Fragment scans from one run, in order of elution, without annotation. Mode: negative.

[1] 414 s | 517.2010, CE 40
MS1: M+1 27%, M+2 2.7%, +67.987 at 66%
112.9845	999
174.9563	44
180.9728	111
295.2317	43
300.9867	136
313.2385	728
381.2257	785
457.0063	53
477.0063	76
497.0014	58

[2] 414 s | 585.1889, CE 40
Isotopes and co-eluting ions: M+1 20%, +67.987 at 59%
112.9844	999
174.9571	76
180.9721	145
248.9648	124
300.9862	239
313.2384	347
381.2248	452
449.2172	49

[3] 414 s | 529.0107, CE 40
99.0290	84
214.1673	203
214.1930	999
264.9914	75
300.9738	202
301.0137	157
324.9967	112
380.9959	86
408.9868	82
449.0013	95
468.9961	121
488.8094	77
489.0154	214
509.0129	272
529.0029	488

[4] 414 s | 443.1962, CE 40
78.9583	78
102.9556	381
112.9846	138
170.9441	50
205.1611	106
216.8608	235
238.9318	163
266.9897	45
301.0068	53
306.9220	53
307.1129	99
314.9911	141
334.9983	47
342.9868	126
349.1744	102
351.1853	343
362.9957	136
382.9999	135
395.1810	45
397.1904	999
402.9965	165
422.9946	171

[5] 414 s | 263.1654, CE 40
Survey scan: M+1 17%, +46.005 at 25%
128.9959	40
159.0764	21
160.0898	43
162.1063	33
166.9926	41
178.9940	23
194.9882	89
195.0074	21
202.9920	118
205.1621	50
213.7975	31
213.8184	336
214.9950	58
215.9121	20
219.1778	68
222.9826	43
223.0011	147
235.1733	57
242.9894	152
243.0133	125
263.1652	999

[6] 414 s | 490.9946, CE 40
78.9583	735
99.9278	240
152.9967	233
218.9530	273
218.9820	359
266.9896	311
301.0053	705
314.9892	417
364.9886	279
391.0059	404
410.9940	383
430.9881	461
451.0004	827
471.0120	999

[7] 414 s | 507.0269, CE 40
102.9565	130
118.0715	95
138.0796	99
166.9243	172
174.9579	159
213.7564	175
239.0864	115
284.9749	999
290.9930	150
300.9914	369
319.0043	104
338.9918	192
376.9898	109
398.9959	132
407.0114	135
426.9980	240
447.0111	201
467.0074	301
487.0109	396

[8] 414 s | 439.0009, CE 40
92.9954	118
102.9563	167
166.9243	122
216.9917	88
264.9908	108
290.9898	89
292.9888	94
301.0007	285
302.9880	157
314.9895	134
318.9820	100
330.9829	114
338.9915	214
350.9879	126
354.9860	95
358.9924	221
370.9930	136
371.2484	173
378.9920	332
399.0031	363
419.0003	401
439.0053	999

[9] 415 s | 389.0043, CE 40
82.9214	160
92.9951	279
116.9959	183
140.9965	214
174.9575	250
204.9910	192
214.9946	165
226.9943	158
232.9837	243
252.9932	447
272.9987	234
280.9851	275
288.9928	484
290.9911	211
301.0035	930
302.9917	471
308.9984	351
320.9943	273
328.9930	635
340.9892	650
348.9975	792
368.9902	999

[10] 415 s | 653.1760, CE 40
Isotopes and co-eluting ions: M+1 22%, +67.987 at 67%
63.0166	418
112.9851	999
275.0578	463
300.9782	987
373.2868	432
462.0497	421
625.7435	404

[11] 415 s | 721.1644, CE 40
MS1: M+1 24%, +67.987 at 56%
52.4426	53
62.4371	117
62.4403	62
84.4396	52
84.7773	53
85.7730	52
213.6228	999
300.9934	272
387.8972	49
554.1660	63

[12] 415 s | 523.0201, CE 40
112.9859	746
114.9897	269
133.1472	230
182.7939	209
300.9663	371
301.0078	675
309.9904	197
362.9985	221
402.9807	283
442.9980	261
463.0136	220
469.2583	235
482.9980	343
503.0135	692
505.8158	216
523.0156	999

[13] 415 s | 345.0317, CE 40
58.0066	157
63.0144	143
116.9955	253
140.9951	146
209.0032	181
216.1435	601
216.1704	864
228.9909	456
238.9964	157
240.9907	216
256.9866	380
264.9889	768
266.9871	255
276.9937	513
278.9906	702
284.9975	774
296.9995	355
297.2554	177
300.9806	441
305.0064	742
316.9891	460
324.9993	999

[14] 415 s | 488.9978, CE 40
55.9814	173
76.0894	158
79.0364	141
120.9616	392
148.9561	975
213.7842	309
213.8214	999
213.8580	243
216.9467	347
281.0072	154
284.9355	500
300.9993	512
368.9902	181
388.9901	286
400.9878	203
408.9939	244
428.9869	267
449.0003	555
469.0034	581

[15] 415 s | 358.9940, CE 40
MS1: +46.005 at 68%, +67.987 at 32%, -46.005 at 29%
112.9851	83
178.9957	50
192.9906	45
202.9933	46
238.9957	44
240.9924	82
242.9882	68
250.9956	99
252.9921	112
254.9897	105
268.9877	78
271.0015	79
288.9963	60
290.9851	425
292.9860	68
298.9951	65
300.9825	250
310.9927	55
318.9866	392
338.9941	451
342.9661	49
358.9919	999

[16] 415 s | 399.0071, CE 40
63.0134	50
64.0610	57
92.9947	104
211.0008	53
240.9913	76
252.9912	101
271.0028	79
273.0002	61
288.9935	89
290.9906	299
298.9976	90
300.9825	201
302.9882	58
309.9907	88
318.9873	242
330.9866	141
331.2529	48
338.9941	447
358.9920	476
378.9975	564
399.0013	999

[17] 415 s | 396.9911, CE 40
90.9330	210
112.9857	121
116.9951	116
146.9235	141
192.9286	130
213.9470	756
213.9738	689
240.9912	257
252.9918	119
288.9933	259
290.9857	604
301.0041	349
308.9989	162
316.9880	230
326.9935	133
328.9886	297
336.9989	346
349.1703	744
351.1845	922
356.9886	999
376.9937	864
395.1800	109

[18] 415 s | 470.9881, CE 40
95.0949	251
95.1203	235
112.9854	310
160.0447	275
267.8516	272
283.0009	296
296.9977	234
300.9908	720
314.9881	291
342.9903	276
366.9900	256
370.9993	343
390.9912	674
403.0011	287
410.9971	781
430.9965	846
451.0087	999

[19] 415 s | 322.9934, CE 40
78.9585	101
92.9952	108
116.9960	257
166.9936	108
178.9931	119
214.9936	133
216.9878	504
234.9997	140
242.9891	151
252.9928	222
254.9892	283
255.1985	111
262.9926	457
274.9952	107
282.9861	514
283.0064	273
291.1965	725
300.9802	331
302.9921	999
303.0231	153
305.1805	117
305.2171	290

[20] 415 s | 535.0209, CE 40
171.9326	232
300.9988	999
435.0078	349
515.0177	355

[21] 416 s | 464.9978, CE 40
66.0286	174
96.9589	999
162.2051	175
173.8749	220
192.9900	233
296.9967	228
300.9824	757
324.9937	252
345.0002	322
364.9920	409
376.9903	295
384.9984	455
397.1931	302
404.9950	661
425.0038	785
445.0065	830

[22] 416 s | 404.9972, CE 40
92.9952	76
108.9900	87
132.9794	74
204.9906	76
215.8387	688
228.9918	80
240.9909	138
276.9926	191
278.9902	228
290.9898	116
296.9975	136
300.9784	149
301.0143	128
304.9855	144
316.9890	148
324.9959	202
338.9915	114
344.9947	249
361.8837	75
364.9933	530
384.9984	391
405.0001	999

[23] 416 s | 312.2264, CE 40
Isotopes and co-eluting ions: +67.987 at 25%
107.9031	20
146.9615	94
147.9650	60
171.1029	55
172.1055	46
174.9558	147
175.9586	207
184.1428	27
226.1544	58
255.2301	22
291.9926	34
294.2157	161
300.9756	57
312.2264	999

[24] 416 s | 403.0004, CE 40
63.8991	62
68.9953	76
92.9944	65
116.9958	109
160.0148	76
262.9955	71
266.9899	230
276.9953	94
300.9904	309
314.9932	240
316.9485	96
316.9811	317
334.9945	99
342.9874	217
362.9968	364
382.9911	416
402.9971	999

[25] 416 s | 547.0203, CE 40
72.0001	260
94.0601	280
139.1310	317
274.1261	396
300.9678	599
301.0081	999
466.9870	441
527.0062	586
547.0262	915

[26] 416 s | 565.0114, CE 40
68.9169	75
89.0233	95
112.9855	97
115.9263	79
213.9265	999
213.9519	193
292.9916	100
300.9893	326
331.0134	73
387.3674	70
473.0396	93
485.0024	82
504.3163	79
525.0027	116
545.0125	120

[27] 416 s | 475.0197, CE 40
199.8813	202
300.9895	999
326.9906	392
374.9941	586
394.9964	622
414.9953	802
435.0018	715
454.9998	831

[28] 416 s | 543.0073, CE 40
50.0674	232
300.9848	916
482.9980	495
503.0287	290
523.0186	449
543.0141	999

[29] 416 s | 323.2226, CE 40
71.0494	82
92.9951	100
116.9959	199
166.9935	110
178.9944	143
185.1197	81
186.9407	94
192.9909	83
214.9938	150
216.9891	559
235.0006	159
242.9894	87
254.9912	231
262.9976	316
282.9853	383
283.0088	235
291.1964	716
300.9716	88
301.0082	114
302.9925	999
305.2121	418
323.2225	919

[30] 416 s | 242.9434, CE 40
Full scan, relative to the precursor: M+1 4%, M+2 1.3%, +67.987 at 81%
118.9652	140
146.9602	738
174.9554	999

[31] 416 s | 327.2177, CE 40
102.9475	420
125.0976	223
146.9376	588
171.1038	229
173.1188	79
190.9278	435
190.9942	135
214.0028	165
214.0284	910
226.9945	134
238.9939	125
240.9894	289
247.0020	137
259.0016	129
259.1935	101
266.9868	102
276.9911	97
278.9901	245
286.9950	141
300.9859	254
306.9868	629
327.2220	999

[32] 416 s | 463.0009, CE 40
102.9482	329
146.9390	403
154.0445	136
174.9551	159
190.9299	408
240.9919	207
258.9173	197
300.9917	999
326.9889	158
334.9944	160
362.9949	233
382.9982	383
396.9942	168
402.9890	606
423.0007	494
442.9980	645

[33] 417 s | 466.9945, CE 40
68.9954	66
75.0510	58
80.9129	62
96.9599	160
181.8969	59
213.8479	999
216.9640	60
216.9892	82
290.9913	121
301.0083	216
302.9919	62
310.9996	63
338.9891	98
340.9863	140
358.9971	80
366.9817	96
386.9951	113
406.9978	222
426.9984	275
446.9984	319
466.9971	709

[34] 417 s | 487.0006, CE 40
57.9655	76
122.8326	87
178.9944	85
214.0475	999
214.0736	250
292.9371	88
300.9812	263
302.9899	126
305.3773	77
322.9986	130
340.9928	80
348.0143	97
386.9948	109
406.9939	173
426.9984	292
447.0007	211
467.0031	367
487.0075	612

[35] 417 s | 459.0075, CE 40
85.0490	109
92.9951	127
112.9856	122
300.9992	499
302.9864	194
350.9884	136
352.9845	232
358.9948	198
378.9921	195
390.9948	134
399.0016	410
419.0042	200
438.9865	494
459.0033	999

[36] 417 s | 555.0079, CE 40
55.0578	153
161.0549	194
237.8931	156
300.9944	999

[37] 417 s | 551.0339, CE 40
90.8781	402
100.9448	377
264.7863	469
278.9174	752
300.9939	999
471.0011	490
491.0003	494
531.0104	671

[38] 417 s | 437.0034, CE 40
136.9319	105
146.9616	85
164.9259	288
174.9574	173
176.9164	64
213.8616	999
232.9147	118
240.9903	74
252.9923	77
288.9928	94
290.9902	205
300.9090	85
300.9957	299
302.9902	71
316.9863	63
328.9864	60
336.9943	89
356.9899	182
376.9932	336
396.9991	339
416.9952	349
437.0005	654

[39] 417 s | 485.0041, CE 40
69.0891	59
214.0521	83
214.0760	999
246.0242	57
300.9816	237
340.9889	93
361.1282	61
378.9910	80
404.9846	121
424.9973	184
444.9959	77
465.0092	190
485.0073	452

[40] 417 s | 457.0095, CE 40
52.9684	112
116.9958	123
146.9608	97
174.9566	143
226.8870	99
266.9923	114
288.9932	120
290.9905	167
301.0037	383
302.9898	180
308.9984	117
326.9903	142
336.9930	146
352.2604	125
376.9948	370
390.9837	137
397.0006	369
416.9947	429
437.0060	584
457.0068	999

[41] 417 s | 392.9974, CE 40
143.1086	138
153.9631	68
195.0535	72
214.8619	145
214.8873	807
216.9900	79
228.9904	117
264.9892	114
266.9897	315
292.9880	121
300.9977	255
302.9870	134
304.9854	97
306.9859	186
312.9901	329
320.9974	73
332.9966	276
335.1203	98
352.9922	611
357.7923	72
372.9894	502
392.9964	999

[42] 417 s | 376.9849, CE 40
79.9568	139
96.9590	284
104.9527	429
110.9755	132
197.1198	149
233.1190	138
240.9344	210
240.9920	194
251.1685	181
268.9875	132
273.1465	684
288.9934	205
290.9847	374
291.2007	175
300.9705	183
309.2074	999
316.9949	199
326.9911	143
328.9859	134
331.1888	342
336.9971	200
356.9870	558

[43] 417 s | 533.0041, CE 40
75.0187	96
213.8629	754
213.8892	999
214.2437	100
255.2674	129
300.9818	455
412.9916	155
433.0003	110
452.9931	160
465.3066	128
493.0013	224
513.0102	209
533.0117	400

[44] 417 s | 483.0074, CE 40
65.0316	173
214.9462	999
214.9727	844
263.1513	194
266.9873	212
300.9877	541
302.0023	178
354.9843	234
362.9959	228
380.0980	208
382.9934	320
402.9942	419
404.9819	203
422.9935	359
443.0025	673
463.0118	555

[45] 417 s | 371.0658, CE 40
89.0417	208
149.0087	434
166.9253	139
174.9576	73
214.9417	175
214.9774	87
223.0278	999
227.1672	73
254.9873	89
262.9966	81
290.9931	108
300.9969	65
302.9910	250
304.9883	153
310.9997	124
311.2284	65
313.2428	171
322.9964	90
330.9893	277
339.0042	68
350.9937	380
371.0699	121

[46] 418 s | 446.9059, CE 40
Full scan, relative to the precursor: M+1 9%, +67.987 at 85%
112.9847	51
118.9663	42
146.9603	456
152.9951	69
174.9553	999
214.8526	153
225.0103	47
242.9435	470
300.9942	56
310.9308	85
406.9975	49

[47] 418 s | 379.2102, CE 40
118.9650	50
146.9602	466
174.9553	999
193.0840	41
242.9433	262
290.9849	48
311.2227	182
333.2051	80
338.9945	44
358.9926	51
379.2097	94

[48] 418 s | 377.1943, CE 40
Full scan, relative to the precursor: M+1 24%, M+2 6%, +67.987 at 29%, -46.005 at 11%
96.9597	145
104.9526	527
110.9752	137
112.9852	127
197.1206	188
233.1180	119
240.9342	131
240.9928	192
251.1672	114
273.1470	795
288.9952	233
290.9856	336
291.2000	174
296.9997	176
301.0081	156
308.9992	115
309.2071	999
316.9872	187
328.9894	210
331.1889	356
336.9979	238
356.9881	564

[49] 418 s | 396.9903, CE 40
90.9329	124
96.9600	142
146.9241	177
192.9312	261
215.9292	941
216.9908	168
240.9926	243
288.9926	180
290.9854	589
300.9911	379
306.9843	150
308.9967	138
310.9965	189
316.9868	203
326.9948	135
328.9856	212
329.2370	171
336.9975	307
348.9904	105
351.1859	155
356.9878	951
376.9943	999

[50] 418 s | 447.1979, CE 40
112.9845	61
118.9657	51
146.9602	488
152.9949	77
174.9554	999
216.8234	59
225.0079	50
242.9434	456
310.9314	78
386.9960	40
426.9994	47

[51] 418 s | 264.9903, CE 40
96.9589	999
112.9844	133
176.9970	44
178.9921	211
197.0036	56
204.9915	58
213.7514	103
213.7775	345
216.9891	415
224.9994	84
244.9871	302
264.9883	928

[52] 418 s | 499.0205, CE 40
61.8919	191
114.9883	241
130.9836	424
134.0660	173
158.9779	999
164.9277	267
226.9688	498
294.9575	235
300.9967	793
307.0393	171
418.9922	233
438.5175	184
438.9915	266
459.0036	614
478.9969	551

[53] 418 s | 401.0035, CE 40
84.0963	62
112.9847	329
126.0323	71
185.1468	70
193.1947	56
202.8917	63
215.0884	820
216.9904	78
228.9910	77
264.9930	98
266.9887	115
272.9973	76
290.9897	113
292.9861	94
300.9923	466
314.9906	115
332.9989	103
340.9912	459
352.9866	126
360.9976	370
380.9937	441
400.9976	999

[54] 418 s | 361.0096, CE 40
89.0231	893
123.9035	110
157.0111	966
204.9907	211
214.0926	111
215.0498	249
215.0888	488
215.1236	139
216.9910	189
221.1578	139
224.9991	200
252.9884	631
254.9898	385
266.9901	154
272.9981	261
280.9872	257
290.9901	216
292.9894	96
293.1814	179
300.9937	852
320.9978	913
340.9930	999

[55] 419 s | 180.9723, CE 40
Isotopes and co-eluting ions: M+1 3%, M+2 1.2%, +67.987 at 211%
112.9845	999

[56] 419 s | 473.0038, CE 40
216.9900	375
217.0161	738
283.1147	125
300.9887	355
326.9915	194
328.9870	179
364.9882	236
371.8193	120
381.8161	124
392.9879	226
412.9970	373
432.9996	286
453.0044	644
473.0001	999

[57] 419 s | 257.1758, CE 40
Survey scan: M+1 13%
58.9686	23
92.9952	48
100.9536	20
102.9994	21
140.9962	56
142.9925	21
161.0027	25
176.9976	24
188.9983	54
190.9937	46
195.1750	360
209.0039	43
215.9751	194
216.9888	105
228.9917	54
237.0002	62
239.1652	477
257.1758	999

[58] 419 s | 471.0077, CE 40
68.9950	167
72.0711	93
112.9852	178
208.0890	104
266.9880	140
276.9916	159
300.9645	215
301.0039	376
350.9903	178
355.3748	135
370.9995	110
390.9987	381
410.9931	231
427.3286	122
430.9900	201
451.0005	459
471.0088	999

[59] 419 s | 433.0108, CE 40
78.9588	236
121.8779	227
152.9962	312
176.1274	222
228.9908	302
276.9917	255
284.9756	425
300.9898	786
306.9834	249
324.9932	272
331.8508	243
332.9991	216
342.9897	193
352.9918	598
364.9846	282
372.9956	604
393.0023	844
413.0034	999

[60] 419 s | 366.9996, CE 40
61.9193	118
85.9811	93
94.9607	104
135.8586	139
178.9934	168
240.9921	325
259.0003	158
260.9966	127
278.9892	258
286.9991	228
298.9934	170
299.0293	233
300.9940	663
306.9867	553
316.9877	136
318.9837	205
321.3195	388
326.9934	708
346.9910	999

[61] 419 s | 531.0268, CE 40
102.9486	564
146.9396	899
174.9564	732
186.9450	432
190.9289	517
243.2839	387
300.9420	397
301.0004	999
370.6593	491
387.0124	508
450.9942	469
471.0035	570
491.0005	671
511.0039	946

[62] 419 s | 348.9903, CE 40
70.0898	83
72.1005	81
92.9951	198
142.9922	113
146.9877	129
162.9993	223
192.9899	196
215.7887	999
232.9860	101
238.9930	105
240.9901	173
242.9859	786
252.9926	101
266.7949	88
268.9869	213
278.9903	150
282.9835	153
288.9955	371
300.9876	336
308.9988	342
328.9899	964

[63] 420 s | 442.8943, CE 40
52.0213	85
102.9555	999
112.9855	322
121.0221	89
157.8124	75
170.9451	198
238.9313	615
248.9637	97
276.9932	82
300.9821	303
306.9214	115
314.9923	233
342.9851	197
362.9918	224
382.9944	148
397.1965	194
402.9944	316
423.0016	368

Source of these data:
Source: Triticum aestivum
Mass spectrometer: Thermo Q Exactive HF-X Orbitrap
Study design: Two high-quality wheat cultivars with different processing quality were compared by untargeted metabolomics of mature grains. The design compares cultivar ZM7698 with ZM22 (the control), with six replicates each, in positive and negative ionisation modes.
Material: grain
Strain: Zhengmai 7698
Extract: 80% methanol
Method: negative polarity, C18
This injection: chromatography: Reversed phase; Thermo Hypersil GOLD C18 (100 x 2.1mm, 1.9um)
Title: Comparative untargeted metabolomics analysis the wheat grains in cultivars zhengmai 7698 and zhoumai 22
